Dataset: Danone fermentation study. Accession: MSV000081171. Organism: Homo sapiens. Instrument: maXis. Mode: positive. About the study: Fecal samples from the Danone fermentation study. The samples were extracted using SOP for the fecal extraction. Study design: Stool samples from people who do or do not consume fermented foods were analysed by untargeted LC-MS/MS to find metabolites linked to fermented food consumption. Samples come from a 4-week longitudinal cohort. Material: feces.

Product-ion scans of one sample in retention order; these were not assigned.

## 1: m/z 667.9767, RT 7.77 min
n;mz;Relative intensity
1;115.0780;536
2;117.0886;796
3;175.1383;962
4;186.1193;592
5;215.1389;722
6;274.2013;999
7;298.1669;703
8;307.2150;685
9;325.1989;592
10;338.0377;592
11;353.0810;592
12;354.0242;722
13;447.2927;796
14;498.0363;647
15;618.2532;722
16;632.4118;555
17;641.4716;647
18;665.4233;629

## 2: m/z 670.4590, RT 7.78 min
n;mz;Relative intensity
1;117.0882;15
2;175.1335;22
3;186.1231;25
4;233.1727;19
5;244.8647;19
6;325.2029;16
7;429.2826;15
8;513.3047;16
9;547.3497;15
10;621.4324;15
11;633.4317;15
12;650.4362;15
13;667.2095;19
14;667.4653;31
15;667.5137;19
16;667.6415;17
17;668.4489;35
18;670.4580;999

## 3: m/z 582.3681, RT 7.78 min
n;mz;Relative intensity
1;87.0447;114
2;88.0460;38
3;101.0957;42
4;115.0407;37
5;217.1544;44
6;229.1398;40
7;283.1587;38
8;287.2062;38
9;435.3706;38
10;448.8116;52
11;486.9896;49
12;523.4192;51
13;541.2806;38
14;559.3690;56
15;559.8685;48
16;578.8840;44
17;579.4604;47
18;582.3655;999

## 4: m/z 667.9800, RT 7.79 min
n;mz;Relative intensity
1;81.0594;555
2;129.9903;358
3;135.1083;419
4;175.1301;851
5;215.1513;728
6;240.1538;493
7;244.1730;370
8;337.0977;506
9;355.2522;444
10;357.1770;407
11;555.7654;419
12;621.4071;419
13;659.4957;530
14;663.1735;370
15;664.4777;518
16;665.3997;444
17;665.4622;432
18;667.9717;999

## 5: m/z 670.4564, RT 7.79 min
n;mz;Relative intensity
1;81.0324;19
2;117.0912;41
3;169.1989;15
4;175.1328;38
5;186.1270;13
6;215.1474;12
7;226.9503;25
8;233.1743;23
9;302.1557;13
10;325.2000;12
11;629.4670;13
12;646.1409;17
13;659.9833;32
14;667.4465;26
15;667.6472;13
16;667.9755;52
17;668.4953;15
18;670.4578;999

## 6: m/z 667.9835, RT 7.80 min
n;mz;Relative intensity
1;117.0928;662
2;128.9570;385
3;166.0788;361
4;175.1303;794
5;186.1224;999
6;215.1437;758
7;233.1724;578
8;244.1586;433
9;337.0958;409
10;389.2647;518
11;405.7827;553
12;476.3380;373
13;489.3141;373
14;609.4938;457
15;659.4688;686
16;659.9579;529
17;665.4603;722
18;667.9858;529

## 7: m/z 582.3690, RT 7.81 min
n;mz;Relative intensity
1;87.0432;90
2;158.9547;16
3;159.1086;16
4;183.0611;27
5;185.0052;16
6;200.1279;54
7;203.1310;28
8;243.1665;19
9;287.1920;26
10;500.4568;19
11;558.4066;17
12;559.3647;42
13;579.3868;40
14;579.8860;86
15;580.3807;37
16;580.4636;18
17;582.3708;999

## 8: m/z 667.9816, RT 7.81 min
n;mz;Relative intensity
1;101.0930;400
2;117.0954;417
3;175.1335;547
4;186.1208;999
5;215.1443;773
6;226.9488;530
7;244.1649;287
8;262.1958;278
9;311.2870;365
10;328.7450;295
11;331.2021;365
12;371.2412;321
13;462.9549;278
14;488.3256;287
15;598.4134;278
16;612.2742;348
17;665.4577;964
18;667.9865;773

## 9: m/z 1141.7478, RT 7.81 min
n;mz;Relative intensity
1;158.9657;87
2;179.9145;46
3;200.9516;79
4;245.1450;50
5;303.2241;55
6;338.1240;81
7;409.7753;46
8;636.0981;63
9;771.3896;57
10;843.8262;57
11;902.6288;46
12;1054.3993;46
13;1091.9025;55
14;1095.7325;114
15;1096.7806;48
16;1137.7991;79
17;1138.7543;79
18;1141.7528;999

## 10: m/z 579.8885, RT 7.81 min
n;mz;Relative intensity
1;87.0444;999
2;175.1365;164
3;190.1317;185
4;229.1408;171
5;233.1754;205
6;261.1674;287
7;265.0763;205
8;287.6873;219
9;337.1112;192
10;342.1978;198
11;362.7573;240
12;429.1751;233
13;487.3365;178
14;515.3165;397
15;559.3597;383
16;559.8777;301
17;577.4106;465
18;579.8881;848

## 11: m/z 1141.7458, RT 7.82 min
n;mz;Relative intensity
1;192.9684;66
2;226.9523;120
3;264.9272;50
4;344.9746;47
5;362.9137;64
6;376.1376;62
7;494.7459;50
8;525.7592;52
9;599.2214;54
10;689.6680;54
11;809.0642;50
12;928.1127;54
13;964.3466;66
14;1095.7516;95
15;1115.6859;49
16;1126.6750;66
17;1138.7828;58
18;1141.7462;999

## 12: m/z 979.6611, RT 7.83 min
n;mz;Relative intensity
1;158.0753;92
2;226.9495;306
3;291.1406;126
4;296.8659;82
5;311.1884;102
6;385.2391;109
7;400.8326;105
8;530.9600;82
9;533.5962;88
10;552.1868;99
11;613.2229;88
12;756.5782;85
13;816.7435;109
14;828.5042;95
15;933.6375;88
16;975.7450;99
17;976.6970;173
18;979.6516;999

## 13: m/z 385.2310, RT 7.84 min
n;mz;Relative intensity
1;119.0865;67
2;184.8904;57
3;275.2651;111
4;319.9954;94
5;321.3157;104
6;339.3348;54
7;339.8678;57
8;366.3283;70
9;367.2963;74
10;367.3421;90
11;383.1425;67
12;383.1698;67
13;383.2793;560
14;383.3409;87
15;385.2346;999

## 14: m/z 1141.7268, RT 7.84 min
n;mz;Relative intensity
1;107.9638;50
2;115.0792;66
3;117.0880;48
4;186.9135;64
5;281.2129;48
6;331.0459;48
7;385.0784;56
8;404.8194;54
9;428.1690;54
10;498.9055;52
11;499.9087;50
12;815.5104;95
13;874.6716;93
14;1095.6519;58
15;1105.7410;50
16;1122.8887;52
17;1123.5660;60
18;1141.7399;999

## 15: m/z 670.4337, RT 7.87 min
n;mz;Relative intensity
1;117.0940;459
2;244.1639;391
3;256.2668;405
4;283.2625;486
5;302.1882;419
6;337.1038;391
7;365.1435;378
8;490.1765;391
9;505.3316;405
10;563.3555;391
11;659.9637;365
12;662.2313;500
13;666.9596;405
14;667.5330;756
15;667.9671;864
16;668.4072;621
17;668.4980;999
18;668.9093;446

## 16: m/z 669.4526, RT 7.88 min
n;mz;Relative intensity
1;115.0738;75
2;185.1186;67
3;215.1405;150
4;226.9510;73
5;233.1792;115
6;244.1603;75
7;325.2062;77
8;337.1007;85
9;411.2573;67
10;475.3048;77
11;577.5918;77
12;585.5950;109
13;619.4361;81
14;621.4172;77
15;666.4479;160
16;666.4967;111
17;667.4501;154
18;669.4550;999

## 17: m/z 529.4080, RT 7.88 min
n;mz;Relative intensity
1;90.9784;53
2;107.9665;60
3;120.9862;60
4;121.1021;60
5;158.9607;53
6;183.0087;57
7;220.9323;46
8;327.0416;67
9;391.2316;146
10;391.9052;53
11;413.2092;156
12;482.2108;84
13;485.3778;79
14;486.3880;46
15;486.7213;53
16;497.3916;62
17;527.4083;77
18;529.4111;999

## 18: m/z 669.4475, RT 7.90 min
n;mz;Relative intensity
1;158.9642;119
2;175.0476;86
3;200.9576;76
4;215.1413;76
5;235.1004;76
6;237.1619;79
7;251.1825;76
8;311.2954;165
9;335.1234;76
10;543.2294;76
11;599.5243;99
12;620.9467;76
13;634.1432;76
14;666.4474;107
15;666.5901;86
16;667.4330;134
17;667.4716;150
18;669.4506;999

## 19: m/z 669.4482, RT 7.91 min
n;mz;Relative intensity
1;133.0862;55
2;200.9538;69
3;226.9462;127
4;229.1269;48
5;252.8677;48
6;264.9334;85
7;337.1044;53
8;342.2560;50
9;385.2437;51
10;503.3160;66
11;635.4116;50
12;666.2473;53
13;666.4752;56
14;666.6398;58
15;666.9841;69
16;667.0247;58
17;667.2806;90
18;669.4490;999

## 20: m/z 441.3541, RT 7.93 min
n;mz;Relative intensity
1;87.0387;60
2;106.0885;116
3;146.0618;67
4;165.0043;83
5;184.1180;78
6;184.8921;65
7;186.9150;83
8;243.0024;88
9;243.8393;57
10;264.1444;93
11;287.2003;60
12;404.1235;67
13;438.3696;91
14;438.5023;274
15;439.2708;60
16;439.3499;80
17;439.4993;329
18;441.3563;999

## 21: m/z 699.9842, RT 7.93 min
n;mz;Relative intensity
1;156.0644;84
2;166.0938;87
3;226.9456;295
4;235.1691;79
5;260.1235;95
6;337.0761;79
7;337.1006;216
8;358.0533;79
9;384.3263;82
10;390.8469;79
11;430.9088;137
12;447.2988;84
13;566.8083;87
14;696.0001;98
15;697.4358;166
16;697.5233;166
17;698.4701;119
18;699.9800;999

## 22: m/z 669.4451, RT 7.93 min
n;mz;Relative intensity
1;87.0446;116
2;173.1129;79
3;175.0300;86
4;226.9508;113
5;239.1286;134
6;252.8796;82
7;353.0779;82
8;353.2467;82
9;416.8561;131
10;470.8192;110
11;631.5269;86
12;658.9832;110
13;659.4462;113
14;663.5814;95
15;667.3837;211
16;667.4635;180
17;667.5148;140
18;669.4529;999

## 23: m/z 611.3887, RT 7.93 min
n;mz;Relative intensity
1;87.0452;245
2;186.1255;76
3;201.9539;89
4;203.1256;92
5;226.9517;92
6;261.1298;112
7;283.0852;64
8;287.2388;74
9;336.9544;61
10;358.8529;76
11;423.3517;69
12;479.2389;64
13;491.3118;84
14;565.2337;74
15;588.3889;94
16;609.3198;84
17;609.4102;189
18;611.3901;999

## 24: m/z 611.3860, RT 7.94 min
n;mz;Relative intensity
1;87.0399;56
2;111.9836;34
3;200.9521;43
4;203.1271;46
5;216.9253;52
6;226.9544;36
7;229.1402;37
8;336.9287;49
9;352.8000;42
10;388.2217;39
11;425.3339;45
12;543.1165;36
13;589.8882;40
14;605.2524;43
15;608.9178;75
16;609.3431;62
17;609.4089;83
18;611.3912;999

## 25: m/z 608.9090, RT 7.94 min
n;mz;Relative intensity
1;88.0490;468
2;136.1138;252
3;203.1272;459
4;204.1561;252
5;215.1557;315
6;226.9496;324
7;229.1535;351
8;240.1648;243
9;250.8841;297
10;265.1413;495
11;292.8750;342
12;316.2082;243
13;318.2547;243
14;336.9307;279
15;605.3984;315
16;606.4429;333
17;607.3964;351
18;608.9167;999

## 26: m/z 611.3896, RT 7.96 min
n;mz;Relative intensity
1;81.0327;24
2;87.0449;100
3;145.1024;23
4;150.9762;22
5;184.8838;33
6;200.1193;35
7;200.9512;32
8;203.1244;27
9;226.9520;32
10;404.9276;36
11;565.2826;23
12;588.3887;47
13;588.8909;25
14;608.3989;33
15;608.9133;90
16;609.3586;23
17;609.4149;108
18;611.3906;999

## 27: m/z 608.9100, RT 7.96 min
n;mz;Relative intensity
1;87.0439;999
2;133.0876;223
3;191.1151;230
4;200.1293;587
5;200.9539;378
6;265.1483;230
7;303.8296;216
8;319.2135;250
9;349.2066;189
10;494.8226;196
11;538.9147;263
12;588.3657;230
13;588.8843;257
14;589.3906;230
15;604.0378;236
16;605.4210;648
17;606.4309;223
18;608.9080;736

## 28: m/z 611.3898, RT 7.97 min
n;mz;Relative intensity
1;81.0315;30
2;87.0448;112
3;184.8900;26
4;200.9563;33
5;226.9573;24
6;229.1432;48
7;250.2331;23
8;258.1637;37
9;292.2379;22
10;336.9231;24
11;545.3546;24
12;574.3797;26
13;588.3859;52
14;588.8953;25
15;608.9052;30
16;609.3550;33
17;609.4125;46
18;611.3884;999

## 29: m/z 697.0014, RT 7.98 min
n;mz;Relative intensity
1;175.1340;791
2;184.8907;354
3;186.1275;583
4;215.1442;708
5;226.9514;895
6;337.0963;739
7;349.1762;406
8;371.2471;343
9;389.7867;364
10;447.2912;531
11;459.3123;593
12;501.3006;333
13;524.3553;343
14;621.4288;395
15;649.0107;416
16;688.4850;375
17;689.4879;354
18;697.0026;999

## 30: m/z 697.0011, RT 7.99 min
n;mz;Relative intensity
1;117.0935;515
2;118.0945;258
3;175.1367;492
4;226.9520;320
5;256.1634;273
6;292.2177;343
7;331.2086;289
8;338.1068;429
9;418.2856;297
10;490.8646;328
11;563.3850;375
12;621.4092;476
13;655.9763;406
14;671.4261;258
15;688.9874;437
16;695.1202;289
17;695.4356;265
18;696.9930;999

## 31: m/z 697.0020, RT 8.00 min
n;mz;Relative intensity
1;115.0746;457
2;117.0873;818
3;158.9650;425
4;175.1308;489
5;184.9843;393
6;186.9104;383
7;226.9509;393
8;244.1639;999
9;299.7222;414
10;302.7130;372
11;337.1055;914
12;360.2507;372
13;561.3725;383
14;635.8003;383
15;660.2980;446
16;688.4727;446
17;689.0060;659
18;689.5092;457

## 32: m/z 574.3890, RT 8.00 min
n;mz;Relative intensity
1;166.1185;59
2;177.1208;61
3;186.9115;85
4;200.9519;68
5;215.1725;52
6;226.9529;81
7;237.8756;72
8;249.1072;55
9;264.9250;61
10;271.1203;54
11;291.1445;57
12;293.1746;54
13;403.3498;54
14;438.7980;68
15;507.3469;80
16;571.8995;81
17;572.3443;113
18;574.3928;999

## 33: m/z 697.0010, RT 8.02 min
n;mz;Relative intensity
1;81.0716;229
2;117.0925;376
3;175.1375;570
4;184.8890;311
5;186.1227;282
6;215.1430;323
7;226.9441;411
8;233.1757;247
9;273.1808;405
10;337.0945;476
11;389.2443;223
12;447.2986;253
13;503.3214;288
14;688.2465;241
15;688.9973;370
16;689.4887;229
17;695.4459;341
18;696.9985;999

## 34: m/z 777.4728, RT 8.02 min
n;mz;Relative intensity
1;148.0553;60
2;158.9623;96
3;165.1272;58
4;226.9323;60
5;226.9522;54
6;337.1030;999
7;338.1058;264
8;394.2115;60
9;417.2397;58
10;427.3601;68
11;436.0062;52
12;452.1483;54
13;455.7916;66
14;459.3158;82
15;460.3355;62
16;607.4497;72
17;611.4744;56
18;775.5492;78

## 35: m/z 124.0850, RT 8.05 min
n;mz;Relative intensity
1;83.0613;71
2;121.9653;42
3;124.0868;999

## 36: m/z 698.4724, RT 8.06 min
n;mz;Relative intensity
1;90.9826;76
2;117.0903;179
3;175.1320;93
4;186.1358;97
5;226.9487;145
6;302.2057;211
7;308.2791;78
8;337.0405;78
9;337.0959;175
10;362.9183;76
11;429.1165;121
12;430.9066;142
13;497.5203;91
14;636.9481;93
15;689.4927;97
16;695.4705;97
17;696.4501;93
18;698.4680;999

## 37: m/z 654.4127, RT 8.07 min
n;mz;Relative intensity
1;90.9770;32
2;116.9587;36
3;117.0936;39
4;179.1097;31
5;217.1410;31
6;226.9554;70
7;233.1913;35
8;337.0331;49
9;337.1050;999
10;338.1067;203
11;339.1459;42
12;379.8396;36
13;583.4154;36
14;608.9135;38
15;651.3845;48
16;651.4441;40
17;651.6902;49
18;652.4349;34

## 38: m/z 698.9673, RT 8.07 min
n;mz;Relative intensity
1;115.0765;127
2;117.0914;118
3;158.9656;180
4;226.9489;236
5;292.2900;101
6;302.2077;93
7;330.2248;96
8;337.1057;287
9;362.9243;93
10;362.9494;98
11;417.2452;110
12;430.9120;208
13;590.2057;146
14;663.0555;113
15;689.4972;132
16;695.9977;191
17;696.6500;127
18;698.9690;999

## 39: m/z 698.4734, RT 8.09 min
n;mz;Relative intensity
1;90.9776;42
2;115.0813;53
3;133.9894;41
4;137.0927;41
5;184.8866;45
6;226.9483;114
7;308.9419;41
8;350.8087;42
9;363.9367;45
10;430.8994;61
11;483.3726;44
12;579.6743;44
13;608.9952;45
14;661.9134;50
15;678.4766;50
16;695.4406;94
17;696.4674;179
18;698.4657;999

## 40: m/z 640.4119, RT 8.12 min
n;mz;Relative intensity
1;81.0309;20
2;87.0433;53
3;133.0879;17
4;200.1205;27
5;203.1246;40
6;304.7992;17
7;337.1123;24
8;617.4207;19
9;617.8985;17
10;637.3619;36
11;637.5239;28
12;637.5668;22
13;637.9354;52
14;638.3748;42
15;638.4294;46
16;638.5526;19
17;638.6135;19
18;640.4109;999

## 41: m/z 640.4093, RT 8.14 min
n;mz;Relative intensity
1;87.0455;107
2;200.1250;34
3;203.1289;21
4;229.1415;37
5;230.1580;26
6;258.1599;32
7;283.2541;20
8;341.1834;17
9;473.2933;21
10;617.4086;47
11;617.9069;22
12;637.3608;19
13;637.5447;36
14;637.9456;105
15;638.3672;35
16;638.4376;82
17;638.5495;27
18;640.4119;999

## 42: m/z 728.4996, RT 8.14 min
n;mz;Relative intensity
1;99.0716;25
2;175.1404;19
3;273.1870;34
4;365.1485;34
5;427.1512;19
6;524.8164;25
7;591.1573;23
8;677.6408;21
9;685.4412;20
10;718.0028;30
11;724.3401;19
12;724.6104;74
13;725.5076;37
14;725.6131;98
15;725.8398;23
16;726.0166;66
17;726.5241;27
18;728.5005;999

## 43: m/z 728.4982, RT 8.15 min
n;mz;Relative intensity
1;87.0443;11
2;117.0921;16
3;175.1293;20
4;186.1263;14
5;233.1798;13
6;244.1607;17
7;320.8553;10
8;365.1341;11
9;506.3527;12
10;724.6051;16
11;725.4193;12
12;725.4885;18
13;725.6165;17
14;725.8366;18
15;726.0229;95
16;726.5266;43
17;726.9855;14
18;728.5011;999

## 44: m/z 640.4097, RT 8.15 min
n;mz;Relative intensity
1;87.0444;174
2;200.1196;56
3;226.9496;22
4;256.1316;19
5;299.1406;23
6;369.2510;25
7;442.8812;19
8;487.3294;21
9;617.4097;50
10;618.4121;26
11;630.6537;19
12;632.5007;25
13;637.4292;31
14;637.5576;31
15;637.9329;86
16;638.3463;22
17;638.4385;49
18;640.4096;999

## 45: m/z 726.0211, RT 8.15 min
n;mz;Relative intensity
1;117.0915;195
2;175.1340;122
3;216.9214;69
4;226.9492;186
5;233.1789;87
6;242.1927;93
7;332.2126;78
8;389.2431;111
9;456.8370;80
10;496.2647;71
11;698.9873;75
12;719.0142;73
13;723.3716;80
14;723.4252;91
15;723.5110;138
16;723.6051;999
17;724.4606;213
18;726.0267;242

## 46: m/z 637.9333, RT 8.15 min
n;mz;Relative intensity
1;87.0438;802
2;90.9768;217
3;140.0353;205
4;200.1210;147
5;203.1331;205
6;226.1193;188
7;226.9491;999
8;229.1416;151
9;258.1577;274
10;283.2671;221
11;337.1107;385
12;362.9286;307
13;379.2336;143
14;430.9098;295
15;473.2721;143
16;617.4156;180
17;635.4453;160
18;637.9379;418

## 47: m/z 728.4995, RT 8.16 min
n;mz;Relative intensity
1;81.0325;17
2;117.0911;20
3;175.1332;26
4;186.1286;10
5;213.1087;10
6;244.1683;12
7;301.0552;10
8;302.2046;9
9;331.7330;9
10;503.3228;9
11;638.5132;9
12;718.5208;8
13;719.5255;9
14;724.4487;8
15;725.8320;8
16;726.0286;45
17;726.5241;30
18;728.4995;999

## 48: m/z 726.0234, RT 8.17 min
n;mz;Relative intensity
1;175.1344;309
2;198.1183;352
3;216.9227;280
4;233.1723;518
5;234.1863;251
6;244.1649;647
7;252.8802;273
8;325.0961;323
9;425.2406;338
10;677.6456;266
11;700.4807;280
12;717.5097;345
13;717.9921;266
14;723.3835;338
15;723.6035;518
16;724.3903;417
17;724.4796;410
18;726.0167;999

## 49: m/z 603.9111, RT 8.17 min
n;mz;Relative intensity
1;90.9766;46
2;162.9082;94
3;162.9966;44
4;175.1244;44
5;226.9534;76
6;229.0787;97
7;243.1663;46
8;252.8774;46
9;323.1990;51
10;329.0063;44
11;404.1208;51
12;454.7682;85
13;479.2011;53
14;541.3239;42
15;561.0651;48
16;601.2441;53
17;601.3846;67
18;603.9083;999

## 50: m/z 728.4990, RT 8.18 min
n;mz;Relative intensity
1;81.0281;12
2;117.0908;36
3;175.1301;9
4;184.8910;11
5;244.1652;18
6;273.1914;9
7;389.2490;9
8;447.2890;9
9;460.9304;7
10;485.3377;9
11;679.4695;9
12;685.4371;8
13;692.3741;7
14;717.5175;8
15;718.0096;13
16;726.0186;38
17;726.5263;62
18;728.4988;999

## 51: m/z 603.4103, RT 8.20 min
n;mz;Relative intensity
1;87.0430;34
2;99.0788;49
3;102.1017;41
4;128.9608;36
5;157.1267;72
6;174.9541;33
7;193.0768;31
8;200.9544;31
9;234.1693;35
10;266.9762;35
11;330.2435;40
12;337.0998;34
13;366.1354;37
14;409.7894;34
15;435.2919;36
16;591.3682;32
17;601.4340;62
18;603.4120;999

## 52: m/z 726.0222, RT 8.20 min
n;mz;Relative intensity
1;117.0884;404
2;175.1295;553
3;226.9544;298
4;233.1688;269
5;244.1699;496
6;329.1961;241
7;387.2456;361
8;425.3397;241
9;429.2881;340
10;455.2858;319
11;506.3427;269
12;524.8248;326
13;699.4583;432
14;718.5093;333
15;720.6528;241
16;723.4889;248
17;723.6157;319
18;726.0264;999

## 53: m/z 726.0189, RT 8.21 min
n;mz;Relative intensity
1;101.0962;172
2;117.0930;687
3;175.1306;344
4;215.1481;655
5;226.9489;218
6;233.1729;233
7;244.1722;179
8;302.6989;154
9;331.7420;172
10;506.3461;165
11;524.8181;190
12;679.4587;240
13;721.5841;150
14;722.5927;390
15;723.3975;193
16;723.5173;175
17;724.4337;150
18;726.0142;999

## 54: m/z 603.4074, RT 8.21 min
n;mz;Relative intensity
1;99.0775;55
2;101.0887;81
3;117.0928;55
4;157.1209;101
5;162.9056;55
6;215.1714;76
7;224.0117;64
8;226.9526;92
9;229.0094;55
10;258.8587;99
11;447.2981;62
12;464.8680;58
13;533.3735;60
14;581.3928;78
15;601.4215;67
16;601.4839;62
17;601.7562;81
18;603.4079;999

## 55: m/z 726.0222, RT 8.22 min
n;mz;Relative intensity
1;117.0913;621
2;175.1334;817
3;186.1215;405
4;226.9445;304
5;244.1649;351
6;320.8591;358
7;387.2426;365
8;389.2551;304
9;503.3201;324
10;663.7711;331
11;679.4728;317
12;717.5092;520
13;722.4863;540
14;722.5888;864
15;723.4391;311
16;723.5018;344
17;723.5930;999
18;726.0148;594

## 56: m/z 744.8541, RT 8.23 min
n;mz;Relative intensity
1;90.9838;795
2;128.9505;918
3;137.1066;754
4;176.9798;612
5;215.1534;693
6;216.9232;918
7;226.9435;693
8;233.0791;571
9;239.2191;612
10;246.9522;652
11;252.8764;999
12;397.3842;571
13;409.2173;673
14;506.8649;652
15;651.3950;693
16;700.7858;612
17;713.8745;775
18;742.5439;836

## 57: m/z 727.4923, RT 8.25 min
n;mz;Relative intensity
1;115.0738;172
2;158.9610;83
3;175.1333;91
4;244.1632;186
5;273.1924;86
6;302.2104;57
7;320.8625;77
8;337.1089;68
9;445.2796;75
10;447.3018;78
11;599.4244;146
12;660.7939;57
13;722.1417;68
14;724.4433;91
15;724.9639;58
16;725.0027;74
17;725.4434;71
18;727.4948;999

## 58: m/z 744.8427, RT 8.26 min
n;mz;Relative intensity
1;81.0332;291
2;90.9780;243
3;117.0959;277
4;200.9505;416
5;226.9413;264
6;270.9882;291
7;303.0815;222
8;313.1969;298
9;389.7496;291
10;400.7660;236
11;406.3300;271
12;467.3170;347
13;585.9130;257
14;600.4570;243
15;720.8043;264
16;741.5200;333
17;743.2027;229
18;744.8369;999

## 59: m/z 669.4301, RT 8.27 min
n;mz;Relative intensity
1;87.0466;37
2;200.1159;13
3;203.1289;14
4;229.1406;19
5;250.1869;19
6;258.1572;14
7;283.2588;17
8;287.1876;18
9;599.4279;116
10;600.4286;31
11;621.4160;17
12;646.4177;15
13;646.9294;29
14;666.1421;16
15;666.9458;99
16;667.3758;14
17;667.4581;137
18;669.4288;999

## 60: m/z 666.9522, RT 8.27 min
n;mz;Relative intensity
1;81.0325;372
2;87.0433;936
3;184.8872;281
4;226.9485;340
5;229.1442;227
6;273.1977;173
7;311.2966;191
8;465.2079;164
9;533.3331;209
10;589.3491;213
11;599.4302;677
12;600.4397;340
13;609.8818;177
14;619.8302;159
15;621.4092;227
16;646.9235;309
17;663.4620;218
18;666.9515;999

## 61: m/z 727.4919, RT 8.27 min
n;mz;Relative intensity
1;90.9789;135
2;226.9518;124
3;264.1790;59
4;337.0975;93
5;367.0187;57
6;490.8293;63
7;544.9507;68
8;592.8141;68
9;600.4324;126
10;605.6737;59
11;621.4409;67
12;682.2103;86
13;685.4453;70
14;720.9174;65
15;724.9680;67
16;725.0075;93
17;725.5129;68
18;727.4916;999

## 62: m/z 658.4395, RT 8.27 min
n;mz;Relative intensity
1;81.0256;187
2;87.0461;999
3;139.0712;104
4;184.8897;254
5;186.8895;84
6;200.1271;94
7;213.1068;84
8;229.1393;250
9;233.1640;97
10;235.1623;120
11;252.8772;160
12;262.1756;94
13;291.2028;84
14;320.8691;170
15;337.1049;140
16;456.8395;107
17;461.0971;87
18;590.7969;87

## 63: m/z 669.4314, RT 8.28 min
n;mz;Relative intensity
1;87.0438;64
2;158.9682;16
3;203.1308;13
4;226.9540;25
5;258.1661;27
6;261.1695;14
7;599.4238;30
8;600.4350;16
9;621.4103;24
10;646.4250;22
11;646.9326;21
12;647.4366;17
13;666.4954;18
14;666.6417;16
15;666.9489;142
16;667.4108;21
17;667.4596;94
18;669.4326;999

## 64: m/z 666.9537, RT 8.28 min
n;mz;Relative intensity
1;81.0334;142
2;87.0448;999
3;226.9502;334
4;287.1777;230
5;351.7461;150
6;362.9248;196
7;564.0961;146
8;599.4331;556
9;600.4361;171
10;622.4174;150
11;638.0823;180
12;646.4283;531
13;646.9244;205
14;663.4421;347
15;664.4601;222
16;664.9713;234
17;665.4404;343
18;666.9554;882

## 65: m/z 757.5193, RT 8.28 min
n;mz;Relative intensity
1;158.9606;204
2;175.9523;102
3;184.8904;95
4;200.9496;82
5;215.1447;107
6;226.9522;252
7;244.1687;85
8;302.1988;87
9;353.8139;77
10;365.1329;232
11;421.2371;80
12;546.8194;87
13;653.9848;102
14;727.4769;77
15;746.5416;90
16;755.5369;159
17;755.5740;100
18;757.5258;999

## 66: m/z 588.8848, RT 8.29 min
n;mz;Relative intensity
1;81.0318;100
2;123.9409;149
3;151.1589;97
4;164.9276;97
5;165.1833;130
6;184.8741;100
7;226.9526;145
8;346.7841;178
9;352.8127;126
10;402.7841;100
11;449.9037;123
12;565.3235;126
13;566.8997;141
14;573.4222;115
15;585.3990;163
16;585.8925;152
17;586.9009;149
18;588.8889;999

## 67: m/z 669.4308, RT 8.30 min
n;mz;Relative intensity
1;87.0447;47
2;158.9660;15
3;199.8856;10
4;200.1264;28
5;226.9504;22
6;229.1413;15
7;233.1778;12
8;287.1809;23
9;345.2284;13
10;362.9309;19
11;599.4297;15
12;646.4233;19
13;647.4014;13
14;666.2078;26
15;666.7706;15
16;666.9546;125
17;667.4498;71
18;669.4325;999

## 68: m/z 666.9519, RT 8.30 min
n;mz;Relative intensity
1;87.0445;999
2;226.9494;452
3;241.1013;189
4;299.2786;189
5;362.9259;252
6;394.8847;210
7;531.3200;184
8;599.4380;300
9;617.9014;210
10;632.4263;189
11;643.4555;226
12;646.4304;725
13;646.9268;515
14;647.2776;242
15;664.4283;247
16;664.4559;337
17;665.4421;242
18;666.9469;988

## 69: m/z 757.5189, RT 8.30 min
n;mz;Relative intensity
1;90.9803;36
2;175.1341;64
3;216.9221;101
4;226.9513;48
5;256.9633;33
6;287.2698;31
7;289.1490;34
8;291.1713;33
9;365.1334;190
10;366.1339;129
11;395.2521;44
12;489.7668;34
13;545.3677;49
14;696.6357;34
15;754.2364;33
16;755.0498;46
17;755.5280;62
18;757.5234;999

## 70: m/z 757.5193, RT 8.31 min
n;mz;Relative intensity
1;99.0804;29
2;117.0868;16
3;225.1025;17
4;233.1743;18
5;242.8545;19
6;273.1841;19
7;352.8989;18
8;365.1343;126
9;366.1382;82
10;715.1088;17
11;739.5660;26
12;746.5601;17
13;747.0248;17
14;755.0486;51
15;755.3655;32
16;755.4152;21
17;755.5533;81
18;757.5197;999

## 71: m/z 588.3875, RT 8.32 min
n;mz;Relative intensity
1;99.0402;33
2;117.0928;37
3;123.1146;46
4;157.1296;70
5;158.1224;45
6;226.9491;41
7;249.1151;37
8;264.0917;40
9;293.6914;34
10;311.1875;44
11;334.9658;32
12;525.2734;33
13;540.8960;32
14;565.3835;96
15;585.1180;32
16;585.5807;32
17;585.8898;32
18;588.3846;999

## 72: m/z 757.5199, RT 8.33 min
n;mz;Relative intensity
1;87.0432;16
2;117.0898;27
3;184.8838;10
4;226.9490;32
5;244.1654;12
6;269.3373;12
7;313.2016;13
8;352.8969;19
9;365.1420;42
10;366.1414;17
11;389.7847;10
12;482.7547;12
13;700.7991;10
14;753.4944;10
15;754.5599;11
16;755.0386;69
17;755.5487;56
18;757.5197;999

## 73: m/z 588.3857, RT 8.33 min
n;mz;Relative intensity
1;87.0431;56
2;143.1031;44
3;183.0985;44
4;187.1263;44
5;206.1326;58
6;252.8772;86
7;283.2780;69
8;295.2601;67
9;346.1253;51
10;353.3251;48
11;420.8903;94
12;451.3841;81
13;452.3837;94
14;565.3832;106
15;571.7034;55
16;584.8336;92
17;586.3546;60
18;588.3892;999

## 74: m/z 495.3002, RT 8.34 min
n;mz;Relative intensity
1;90.9750;200
2;158.9636;168
3;163.0047;62
4;184.8886;80
5;215.0682;120
6;226.9496;219
7;239.1423;45
8;243.1219;43
9;311.2467;54
10;311.2899;52
11;327.2224;79
12;352.8947;51
13;380.8025;43
14;472.2872;45
15;493.2204;105
16;493.3761;64
17;493.4540;41
18;495.3033;999
